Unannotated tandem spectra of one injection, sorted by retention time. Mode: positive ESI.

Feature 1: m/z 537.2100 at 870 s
196.8112:9 407.0991:9 424.9723:9 425.9188:15 451.8263:29 491.9219:18 493.0322:9 508.9636:32 518.1279:100 519.0222:53

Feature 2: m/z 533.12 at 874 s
196.9259:57 197.9041:31 264.9041:100 292.8309:15 421.9296:9 448.0034:14 488.0419:12 488.9684:31 489.8556:9 515.0608:55

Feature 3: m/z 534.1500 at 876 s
196.8620:48 197.9034:37 264.2676:20 264.9268:100 292.8138:23 449.7724:42 488.9454:41 515.0374:52 516.1204:25 517.1270:74

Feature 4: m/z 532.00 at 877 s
196.9391:58 197.8329:26 264.8469:100 292.8094:25 337.0065:31 419.9473:15 489.0176:33 514.4155:11 515.0221:47 515.9971:34

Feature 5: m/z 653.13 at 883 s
496.0420:100 516.5541:4 526.6450:5 539.8517:36 595.2137:6

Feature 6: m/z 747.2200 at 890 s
471.8204:28 574.8004:48 585.0847:52 585.9830:90 587.4185:37 590.1660:100 633.8885:33 635.3362:46 654.9836:72 656.2037:35

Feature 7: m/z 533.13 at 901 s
197.7706:36 264.9072:100 293.0975:17 337.0223:10 447.9199:22 488.8591:12 489.8743:10 496.8788:8 514.9980:51 516.1519:9

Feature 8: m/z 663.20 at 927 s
548.0466:48 592.0154:100 645.0664:7

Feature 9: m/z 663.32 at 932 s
502.0721:4 548.0784:47 549.2262:6 591.9851:100 593.1899:17 645.0918:6

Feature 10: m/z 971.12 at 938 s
600.9333:10 717.9229:5 749.0913:100 750.1946:31 903.4794:7 954.2264:4

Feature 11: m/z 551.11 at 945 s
229.0270:10 272.9438:11 333.0679:17 360.6763:16 397.0967:13 425.1025:23 442.9833:21 458.1703:100 458.9609:29 481.7938:19

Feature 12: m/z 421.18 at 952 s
261.0341:4 320.9187:100 360.1278:7 360.9713:15

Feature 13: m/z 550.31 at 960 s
257.2417:15 264.9429:21 275.2297:12 397.7948:45 417.2994:26 424.8107:13 458.0740:100 469.8286:27 495.3607:17 535.2336:22

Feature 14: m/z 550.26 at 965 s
186.9416:12 187.8404:10 234.7528:9 249.0548:8 251.0678:11 255.0616:25 277.1270:10 288.7852:20 345.1051:13 458.1348:100

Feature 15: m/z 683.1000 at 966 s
501.7618:12 546.5112:17 569.9115:16 625.1482:100

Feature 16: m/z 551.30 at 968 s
203.0023:7 255.2495:14 268.2980:6 289.9195:10 342.9358:7 413.1218:12 427.1766:14 457.9838:100 459.1182:17 534.8184:6

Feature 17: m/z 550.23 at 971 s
203.0674:19 273.1220:9 325.0829:8 385.9014:10 427.2401:12 456.0496:10 457.4251:35 458.0876:100 521.4548:10 535.2512:13

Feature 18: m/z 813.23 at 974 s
299.2236:16 403.9945:16 518.9310:31 543.8569:23 559.9174:15 656.0718:100 656.9602:20 678.2393:16 686.7065:32 699.9889:16

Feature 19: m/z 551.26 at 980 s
209.2199:9 253.2079:14 291.1389:11 335.0123:9 361.0212:11 389.2026:12 429.8507:9 458.0645:100 459.0338:27 535.3418:9

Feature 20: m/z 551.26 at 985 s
254.8777:11 304.7451:10 398.9356:14 413.0216:7 442.3903:7 444.3011:11 457.2865:13 458.1306:100 459.0842:79 535.6292:7

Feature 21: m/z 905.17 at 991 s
613.0593:21 630.9473:13 671.4421:12 705.3257:12 768.6920:14 813.1300:100 836.6631:20 859.0946:17 877.7935:20 886.9220:14

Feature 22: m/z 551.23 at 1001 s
276.8995:9 321.0305:13 333.0483:10 345.4293:8 347.0854:14 351.8696:8 360.0154:8 458.0504:100 459.0270:31 535.2009:11

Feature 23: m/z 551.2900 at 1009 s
169.1458:11 184.9315:12 192.9637:12 319.8854:13 343.2024:17 399.9671:11 413.2393:25 457.4937:11 458.1121:100 459.1199:61

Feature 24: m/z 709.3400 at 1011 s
417.4662:28 419.2980:24 423.2269:30 518.2405:33 552.1063:80 552.9202:75 575.0126:42 595.9883:100 597.0632:29 650.1503:26

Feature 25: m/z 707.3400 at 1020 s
406.8852:5 491.9802:6 520.0498:6 550.0721:47 586.0392:11 594.0105:100 595.0048:10

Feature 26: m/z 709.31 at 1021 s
473.1967:6 481.9500:8 550.9712:27 552.0361:58 553.0190:11 594.1892:14 595.0466:58 595.9779:100 597.1112:7 690.0464:10

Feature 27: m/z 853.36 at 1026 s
518.1147:13 560.1337:14 575.0701:10 696.1843:67 697.2239:27 740.1554:53 741.1935:24 761.1990:100 762.1990:23 835.3154:9

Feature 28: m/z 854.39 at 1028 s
560.0813:12 696.2764:10 697.1992:22 698.1860:10 740.1349:11 741.1310:16 742.0802:10 761.2638:100 762.2222:55 763.1903:9

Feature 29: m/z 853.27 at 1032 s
518.1224:13 560.1455:14 575.2064:10 696.2128:69 697.2732:19 740.1731:46 741.1318:20 761.2345:100 762.1760:22 835.2086:10

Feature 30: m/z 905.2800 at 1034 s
381.8338:33 637.4980:34 671.2231:28 714.0269:50 730.0905:28 747.1107:30 758.1660:38 813.0883:100 813.9187:69 886.5161:38

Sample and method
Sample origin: Microcystis aeruginosa
Mass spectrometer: LCQ Classic
Project: Microcystis aeruginosa
Accession: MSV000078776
